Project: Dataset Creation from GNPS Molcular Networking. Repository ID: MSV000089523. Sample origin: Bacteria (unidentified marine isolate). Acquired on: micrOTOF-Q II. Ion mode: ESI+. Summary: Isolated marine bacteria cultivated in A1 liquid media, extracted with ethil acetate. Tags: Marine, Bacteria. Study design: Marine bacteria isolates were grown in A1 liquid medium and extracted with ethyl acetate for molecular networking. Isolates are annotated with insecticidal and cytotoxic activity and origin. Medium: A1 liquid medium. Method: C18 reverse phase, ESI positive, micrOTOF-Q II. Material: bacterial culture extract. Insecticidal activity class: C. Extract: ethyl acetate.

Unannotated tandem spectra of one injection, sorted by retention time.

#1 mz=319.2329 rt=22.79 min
<pre>
m/z: 91.0552 | I: 19
m/z: 93.0239 | I: 18
m/z: 107.0445 | I: 22
m/z: 114.0512 | I: 17
m/z: 116.0152 | I: 21
m/z: 126.0372 | I: 17
m/z: 136.0990 | I: 18
m/z: 284.2080 | I: 17
m/z: 303.2524 | I: 25
m/z: 319.2315 | I: 100
</pre>

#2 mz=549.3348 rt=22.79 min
<pre>
m/z: 105.0673 | I: 3
m/z: 120.0460 | I: 3
m/z: 259.1059 | I: 5
m/z: 335.2303 | I: 5
m/z: 429.2971 | I: 4
m/z: 531.3210 | I: 25
m/z: 532.3511 | I: 7
m/z: 532.4784 | I: 4
m/z: 547.3134 | I: 12
m/z: 549.3318 | I: 100
</pre>

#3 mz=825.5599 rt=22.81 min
<pre>
m/z: 130.0424 | I: 50
m/z: 131.0824 | I: 46
m/z: 149.0685 | I: 43
m/z: 267.1980 | I: 39
m/z: 322.2127 | I: 40
m/z: 455.2956 | I: 41
m/z: 473.2934 | I: 100
m/z: 474.3080 | I: 41
m/z: 516.2928 | I: 48
m/z: 713.3873 | I: 41
</pre>

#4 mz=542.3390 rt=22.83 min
<pre>
m/z: 91.0489 | I: 18
m/z: 292.0564 | I: 10
m/z: 335.2430 | I: 17
m/z: 353.2486 | I: 100
m/z: 354.2515 | I: 35
m/z: 371.2575 | I: 87
m/z: 372.2549 | I: 29
m/z: 389.2647 | I: 18
m/z: 507.2992 | I: 12
m/z: 540.3104 | I: 8
</pre>

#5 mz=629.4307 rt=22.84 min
<pre>
m/z: 135.1143 | I: 17
m/z: 307.2625 | I: 100
m/z: 308.2689 | I: 21
m/z: 335.2258 | I: 26
m/z: 373.2659 | I: 22
m/z: 414.2996 | I: 62
m/z: 415.3044 | I: 22
m/z: 594.3642 | I: 14
m/z: 613.4304 | I: 16
m/z: 627.3484 | I: 15
</pre>

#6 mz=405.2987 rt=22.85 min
<pre>
m/z: 91.0515 | I: 100
m/z: 95.0777 | I: 64
m/z: 107.0823 | I: 87
m/z: 127.0315 | I: 40
m/z: 270.0618 | I: 73
m/z: 286.1338 | I: 40
m/z: 354.2499 | I: 81
m/z: 355.2501 | I: 75
m/z: 374.2858 | I: 66
m/z: 403.2592 | I: 57
</pre>

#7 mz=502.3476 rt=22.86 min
<pre>
m/z: 109.1179 | I: 10
m/z: 313.2444 | I: 17
m/z: 337.2536 | I: 51
m/z: 412.2828 | I: 100
m/z: 413.2812 | I: 28
m/z: 414.2945 | I: 10
m/z: 430.2954 | I: 69
m/z: 431.3164 | I: 10
m/z: 444.3156 | I: 10
m/z: 500.3487 | I: 12
</pre>

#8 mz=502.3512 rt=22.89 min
<pre>
m/z: 105.0680 | I: 23
m/z: 107.0808 | I: 12
m/z: 109.0963 | I: 15
m/z: 117.0708 | I: 13
m/z: 119.0865 | I: 12
m/z: 279.2079 | I: 16
m/z: 337.2639 | I: 21
m/z: 412.2871 | I: 100
m/z: 430.2916 | I: 44
m/z: 431.3059 | I: 26
</pre>

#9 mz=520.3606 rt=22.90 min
<pre>
m/z: 270.0750 | I: 19
m/z: 288.0876 | I: 36
m/z: 337.2485 | I: 22
m/z: 339.2592 | I: 12
m/z: 404.1324 | I: 18
m/z: 412.2822 | I: 96
m/z: 413.2831 | I: 33
m/z: 430.2938 | I: 100
m/z: 431.2885 | I: 24
m/z: 502.3484 | I: 13
</pre>

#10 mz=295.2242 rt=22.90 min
<pre>
m/z: 93.0606 | I: 60
m/z: 105.0274 | I: 41
m/z: 119.0863 | I: 100
m/z: 126.0371 | I: 42
m/z: 131.0835 | I: 41
m/z: 134.9729 | I: 42
m/z: 135.1340 | I: 50
m/z: 141.1383 | I: 96
m/z: 261.1253 | I: 39
m/z: 277.2009 | I: 50
</pre>

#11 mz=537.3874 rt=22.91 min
<pre>
m/z: 107.0853 | I: 7
m/z: 119.0803 | I: 4
m/z: 337.2517 | I: 15
m/z: 412.2826 | I: 100
m/z: 413.2808 | I: 21
m/z: 430.2916 | I: 69
m/z: 431.2981 | I: 26
m/z: 457.3395 | I: 6
m/z: 502.3527 | I: 17
m/z: 503.3471 | I: 6
</pre>

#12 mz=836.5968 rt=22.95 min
<pre>
m/z: 101.0573 | I: 30
m/z: 355.2214 | I: 38
m/z: 432.2643 | I: 46
m/z: 433.2267 | I: 41
m/z: 451.2556 | I: 48
m/z: 456.2708 | I: 35
m/z: 484.2816 | I: 61
m/z: 485.2870 | I: 51
m/z: 680.3821 | I: 42
m/z: 836.5881 | I: 100
</pre>
